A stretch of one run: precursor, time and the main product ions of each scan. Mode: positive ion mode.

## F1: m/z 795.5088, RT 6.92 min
mz_values <- c(227.2007, 228.2040, 795.5093)
intensity_values <- c(1, 1, 100)

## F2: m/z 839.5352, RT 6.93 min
mz_values <- c(227.2009, 228.2044, 839.5352)
intensity_values <- c(1, 1, 100)

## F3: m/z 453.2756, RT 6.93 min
mz_values <- c(89.0588, 109.1012, 133.0860, 152.0576, 174.0728, 196.0858, 227.2000, 228.2045, 450.2605, 450.7656, 453.2744)
intensity_values <- c(6, 3, 5, 3, 4, 4, 100, 17, 3, 5, 74)

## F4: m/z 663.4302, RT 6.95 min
mz_values <- c(227.2001, 228.2041, 463.2532, 663.4313)
intensity_values <- c(1, 1, 1, 100)

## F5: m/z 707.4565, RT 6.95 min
mz_values <- c(227.2008, 707.4572)
intensity_values <- c(1, 100)

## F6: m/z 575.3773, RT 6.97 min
mz_values <- c(375.1995, 575.3781)
intensity_values <- c(1, 100)

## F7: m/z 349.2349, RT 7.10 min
mz_values <- c(347.1621, 349.2340)
intensity_values <- c(2, 100)

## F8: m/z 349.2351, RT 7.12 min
mz_values <- c(349.1814, 349.2350)
intensity_values <- c(11, 100)

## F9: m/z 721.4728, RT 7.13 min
mz_values <- c(177.1067, 200.9553, 226.9540, 242.9387, 307.2643, 308.2632, 349.2423, 718.4230, 718.7542, 719.4335, 719.4821, 721.4708)
intensity_values <- c(1, 2, 1, 1, 5, 1, 1, 1, 1, 2, 1, 100)

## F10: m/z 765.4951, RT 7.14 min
mz_values <- c(177.1633, 226.9511, 288.9203, 307.2659, 336.9356, 762.4349, 763.4567, 765.4976)
intensity_values <- c(3, 7, 3, 16, 3, 3, 12, 100)

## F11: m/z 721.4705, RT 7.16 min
mz_values <- c(90.9748, 145.0843, 226.9502, 307.2624, 308.2674, 310.9205, 569.3138, 718.4613, 719.4301, 719.4924, 721.4724)
intensity_values <- c(2, 4, 4, 11, 2, 3, 2, 3, 19, 8, 100)

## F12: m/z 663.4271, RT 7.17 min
mz_values <- c(90.9784, 95.0855, 147.1147, 158.9631, 200.9498, 307.2627, 308.2678, 449.2222, 661.4022, 661.4492, 663.4299)
intensity_values <- c(2, 3, 2, 2, 2, 7, 2, 2, 4, 3, 100)

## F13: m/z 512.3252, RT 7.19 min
mz_values <- c(89.0613, 105.0705, 113.0594, 128.9547, 185.1327, 227.2017, 303.2270, 512.3242)
intensity_values <- c(5, 4, 4, 9, 4, 6, 7, 100)

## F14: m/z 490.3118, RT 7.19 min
mz_values <- c(133.1011, 158.9639, 159.1172, 173.1305, 216.9243, 226.9506, 487.3228, 488.3229, 490.3098)
intensity_values <- c(4, 4, 2, 3, 4, 4, 12, 8, 100)

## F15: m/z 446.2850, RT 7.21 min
mz_values <- c(89.0593, 133.0843, 443.2353, 443.2953, 446.2857)
intensity_values <- c(6, 8, 4, 11, 100)

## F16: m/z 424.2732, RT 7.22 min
mz_values <- c(220.9338, 324.3228, 424.2722)
intensity_values <- c(8, 15, 100)

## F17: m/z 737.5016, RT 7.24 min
mz_values <- c(303.2309, 694.0737, 734.4315, 737.5026)
intensity_values <- c(1, 1, 1, 100)

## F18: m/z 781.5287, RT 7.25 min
mz_values <- c(89.0594, 133.0855, 158.9666, 200.9486, 276.2292, 277.2340, 303.2324, 304.2352, 308.2682, 649.4604, 738.0978, 738.4414, 738.7698, 749.4532, 778.9592, 779.4702, 781.5287)
intensity_values <- c(1, 3, 1, 2, 22, 7, 5, 1, 2, 1, 3, 2, 1, 1, 1, 1, 100)

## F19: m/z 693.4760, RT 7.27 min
mz_values <- c(133.0844, 177.1104, 200.9539, 216.9208, 226.9488, 303.2327, 307.2609, 437.1909, 439.2166, 525.2886, 650.0458, 650.3865, 656.4042, 668.7383, 670.0487, 689.8863, 690.4113, 690.7653, 690.9051, 693.4770)
intensity_values <- c(1, 1, 1, 2, 2, 3, 2, 2, 1, 1, 3, 2, 1, 1, 1, 1, 3, 1, 2, 100)

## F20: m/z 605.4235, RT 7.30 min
mz_values <- c(200.9496, 216.9238, 262.9249, 276.2320, 568.3527, 568.8461, 603.3672, 605.4238)
intensity_values <- c(1, 1, 1, 1, 3, 2, 1, 100)

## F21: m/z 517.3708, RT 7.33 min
mz_values <- c(128.9515, 515.7972, 517.3715)
intensity_values <- c(8, 5, 100)

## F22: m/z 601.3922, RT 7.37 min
mz_values <- c(200.9493, 262.9247, 319.1741, 343.2242, 581.6730, 598.3582, 599.3809, 601.3917)
intensity_values <- c(8, 4, 11, 3, 4, 3, 10, 100)

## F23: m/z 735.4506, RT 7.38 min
mz_values <- c(200.9512, 216.9226, 226.9512, 307.2611, 394.8865, 694.4062, 709.4150, 732.4365, 733.4703, 735.4520)
intensity_values <- c(10, 3, 5, 5, 5, 4, 3, 5, 81, 100)

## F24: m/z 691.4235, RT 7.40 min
mz_values <- c(89.0570, 145.0673, 147.0477, 158.9647, 191.0735, 216.9206, 226.9517, 307.2656, 351.2879, 641.3608, 669.3948, 669.7404, 687.9227, 688.4278, 688.8817, 689.4428, 691.4218)
intensity_values <- c(2, 3, 6, 2, 4, 3, 6, 5, 2, 3, 9, 8, 3, 4, 2, 46, 100)

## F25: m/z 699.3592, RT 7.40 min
mz_values <- c(158.9617, 226.9508, 307.2605, 308.2659, 342.2639, 654.7159, 655.0560, 655.3859, 663.4050, 679.7454, 699.3593)
intensity_values <- c(1, 3, 2, 1, 1, 2, 4, 2, 2, 2, 100)

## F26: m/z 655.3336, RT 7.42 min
mz_values <- c(89.0602, 107.0857, 133.0859, 146.0957, 147.0477, 158.9648, 200.9497, 227.1954, 307.1141, 307.2625, 610.6931, 611.0326, 613.3351, 653.3893, 655.3326)
intensity_values <- c(1, 1, 1, 1, 1, 1, 1, 1, 1, 3, 1, 2, 1, 2, 100)

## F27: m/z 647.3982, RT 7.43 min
mz_values <- c(95.0864, 128.9540, 144.0743, 147.0465, 191.0735, 304.9086, 307.2673, 625.2267, 625.3708, 625.7030, 626.0338, 626.3792, 644.3974, 645.4166, 647.3971)
intensity_values <- c(2, 3, 3, 2, 2, 2, 4, 2, 17, 16, 7, 4, 2, 15, 100)

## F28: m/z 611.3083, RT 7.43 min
mz_values <- c(89.0576, 95.0868, 149.0454, 158.9642, 200.9536, 227.2011, 307.2654, 336.9248, 608.3951, 609.3858, 611.3076)
intensity_values <- c(1, 1, 1, 1, 4, 3, 1, 1, 1, 1, 100)

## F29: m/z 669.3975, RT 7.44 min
mz_values <- c(133.0843, 158.9638, 190.9274, 200.9541, 307.2606, 375.1979, 397.2029, 625.3724, 625.7039, 626.0436, 626.3722, 667.7292, 667.8748, 669.3978)
intensity_values <- c(10, 5, 3, 2, 7, 3, 2, 7, 8, 8, 4, 2, 3, 100)

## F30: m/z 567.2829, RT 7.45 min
mz_values <- c(89.0598, 90.9769, 133.0854, 147.0464, 158.9643, 226.9518, 227.2014, 565.3680, 567.2829)
intensity_values <- c(1, 1, 1, 1, 1, 2, 2, 1, 100)

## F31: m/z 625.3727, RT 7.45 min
mz_values <- c(475.9947, 477.9901, 540.0073, 558.0207, 622.0302, 623.0338, 625.3726)
intensity_values <- c(4, 5, 15, 5, 100, 24, 15)

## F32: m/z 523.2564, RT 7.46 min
mz_values <- c(200.9526, 227.2010, 523.2567)
intensity_values <- c(1, 1, 100)

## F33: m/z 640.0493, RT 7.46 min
mz_values <- c(128.9512, 133.0843, 158.9649, 166.0906, 177.1110, 227.1999, 307.2667, 449.2364, 493.2658, 596.0225, 596.3593, 596.6848, 597.0265, 636.8741, 637.8803, 638.3840, 640.0459)
intensity_values <- c(2, 3, 2, 2, 3, 3, 5, 2, 2, 10, 11, 5, 4, 2, 2, 4, 100)

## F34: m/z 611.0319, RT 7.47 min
mz_values <- c(80.9490, 81.0706, 89.0626, 90.9750, 95.0842, 128.9512, 177.1096, 200.9534, 216.9228, 227.1979, 305.2499, 307.2628, 308.2652, 525.3038, 537.2855, 566.6671, 567.0046, 567.3480, 569.3210, 578.3668, 580.3480, 581.3425, 607.3916, 609.3664, 611.0314)
intensity_values <- c(2, 2, 2, 2, 2, 2, 2, 7, 1, 1, 1, 8, 2, 3, 2, 5, 3, 2, 2, 2, 4, 2, 2, 4, 100)

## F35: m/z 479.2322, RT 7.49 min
mz_values <- c(80.9474, 227.1968, 255.2357, 479.2314)
intensity_values <- c(8, 7, 10, 100)

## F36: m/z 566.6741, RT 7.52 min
mz_values <- c(89.0601, 97.1031, 133.0887, 158.9673, 226.9510, 227.2016, 261.1310, 307.2628, 522.6454, 522.9753, 563.8610, 566.6703)
intensity_values <- c(3, 2, 4, 4, 12, 3, 3, 4, 3, 4, 4, 100)

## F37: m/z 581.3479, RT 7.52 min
mz_values <- c(128.9534, 302.2476, 307.2613, 514.3200, 537.3190, 537.6577, 537.9838, 581.3513)
intensity_values <- c(3, 11, 3, 3, 8, 5, 4, 100)

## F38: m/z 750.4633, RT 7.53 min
mz_values <- c(89.0618, 133.0868, 200.9526, 216.9267, 226.9536, 307.2651, 308.2710, 309.2802, 393.2151, 481.2764, 625.3427, 684.4213, 684.9252, 710.0972, 714.4323, 714.9413, 747.4423, 747.4916, 748.4871, 750.4622)
intensity_values <- c(1, 2, 1, 1, 1, 6, 1, 1, 1, 1, 1, 1, 1, 1, 1, 1, 1, 1, 1, 100)

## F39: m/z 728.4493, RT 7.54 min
mz_values <- c(89.0602, 95.0871, 133.0875, 135.1175, 177.1128, 226.9548, 245.2286, 307.2677, 308.2717, 309.2801, 662.4027, 662.9092, 692.4257, 692.9310, 709.7757, 724.7798, 725.4394, 728.4496)
intensity_values <- c(1, 1, 2, 1, 1, 1, 1, 6, 2, 1, 1, 1, 1, 1, 1, 1, 1, 100)

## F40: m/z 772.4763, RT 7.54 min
mz_values <- c(89.0596, 133.0865, 177.1135, 226.9529, 245.2294, 255.2340, 307.2679, 308.2687, 326.9006, 706.4310, 706.9401, 707.4432, 753.4526, 753.7947, 769.1381, 769.4677, 770.4663, 772.4753)
intensity_values <- c(1, 1, 1, 2, 1, 1, 5, 2, 1, 3, 3, 2, 1, 1, 1, 1, 1, 100)

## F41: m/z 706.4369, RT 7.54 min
mz_values <- c(89.0602, 95.0865, 133.0878, 140.0663, 158.9648, 177.1126, 226.9535, 227.2007, 307.2649, 308.2676, 309.2794, 310.2849, 481.2571, 640.3888, 670.4155, 670.9050, 681.7657, 703.4589, 703.9341, 704.0868, 704.4313, 706.4364)
intensity_values <- c(1, 1, 2, 1, 1, 1, 2, 1, 6, 2, 1, 1, 1, 1, 1, 1, 1, 2, 1, 1, 1, 100)

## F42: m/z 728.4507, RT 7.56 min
mz_values <- c(89.0599, 95.0871, 133.0887, 158.9669, 255.2355, 307.2671, 308.2703, 662.4078, 662.9120, 663.4109, 692.9179, 709.4313, 710.1009, 725.4529, 728.4517)
intensity_values <- c(1, 1, 1, 1, 2, 6, 1, 2, 2, 1, 1, 1, 1, 1, 100)

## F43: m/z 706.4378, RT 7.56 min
mz_values <- c(89.0623, 95.0872, 109.1022, 133.0880, 158.9663, 226.9523, 307.2636, 308.2682, 507.2777, 640.8940, 670.4074, 670.9116, 671.4070, 680.0674, 680.7541, 703.4218, 703.9403, 706.4368)
intensity_values <- c(1, 1, 1, 2, 1, 1, 4, 1, 1, 1, 1, 1, 1, 1, 1, 1, 1, 100)

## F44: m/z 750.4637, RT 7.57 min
mz_values <- c(90.9780, 133.0875, 133.1052, 200.9550, 216.9265, 226.9568, 307.2646, 481.2668, 507.2716, 684.4246, 684.9274, 685.4192, 685.9354, 709.4360, 714.4446, 747.4410, 747.4921, 747.9699, 748.2066, 748.4620, 750.4631)
intensity_values <- c(1, 2, 2, 1, 1, 2, 4, 1, 2, 9, 5, 2, 1, 1, 1, 1, 2, 2, 1, 1, 100)

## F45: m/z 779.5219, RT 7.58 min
mz_values <- c(133.0880, 255.2309, 305.2509, 306.2571, 368.8932, 507.2778, 508.2803, 750.4591, 750.9661, 776.5209, 777.4911, 779.5218)
intensity_values <- c(1, 1, 2, 1, 1, 2, 1, 3, 2, 1, 1, 100)

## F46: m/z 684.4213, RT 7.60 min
mz_values <- c(133.0872, 158.9651, 200.9532, 216.9237, 226.9520, 255.2336, 256.2385, 307.2624, 308.2697, 336.9296, 343.2855, 618.3763, 618.8975, 648.3856, 648.8983, 661.4004, 661.7299, 662.7227, 665.3953, 669.4839, 681.3992, 684.4212)
intensity_values <- c(9, 2, 2, 4, 5, 63, 9, 9, 3, 3, 2, 4, 3, 2, 2, 3, 5, 2, 3, 3, 2, 100)

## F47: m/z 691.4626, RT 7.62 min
mz_values <- c(131.0861, 158.9643, 199.0943, 216.9232, 218.9180, 226.9520, 305.2495, 307.2717, 662.3992, 666.0856, 688.4750, 689.4231, 689.9262, 691.4621)
intensity_values <- c(1, 1, 1, 1, 1, 3, 3, 1, 1, 1, 3, 5, 1, 100)

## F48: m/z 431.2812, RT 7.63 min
mz_values <- c(90.9778, 158.9658, 226.9508, 311.2970, 429.3226, 431.2797)
intensity_values <- c(14, 19, 19, 11, 14, 100)

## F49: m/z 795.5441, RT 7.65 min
mz_values <- c(283.2615, 728.4480, 728.9347, 792.4576, 792.9683, 795.5439)
intensity_values <- c(1, 1, 1, 1, 1, 100)

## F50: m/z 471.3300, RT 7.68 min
mz_values <- c(80.9471, 128.9538, 200.9519, 335.2634, 468.3382, 469.3376, 471.3291)
intensity_values <- c(1, 1, 1, 1, 11, 4, 100)

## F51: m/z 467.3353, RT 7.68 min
mz_values <- c(158.9672, 225.0464, 226.0411, 255.2289, 281.0492, 283.0507, 299.0578, 300.0644, 301.0536, 467.3331)
intensity_values <- c(2, 5, 3, 2, 2, 3, 3, 2, 3, 100)

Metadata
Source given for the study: Marine Sediment
Instrument: impact
Study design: Marine reef sediment samples were extracted with methanol and profiled by untargeted LC-MS/MS for a molecular networking survey. No experimental treatment groups are defined; samples are environmental sediments with solvent blanks and standard mixes.
Material: marine reef sediment
Method: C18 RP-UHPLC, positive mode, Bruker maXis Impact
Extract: 50% methanol
Study: SEED Sediment Samples Dec 2018
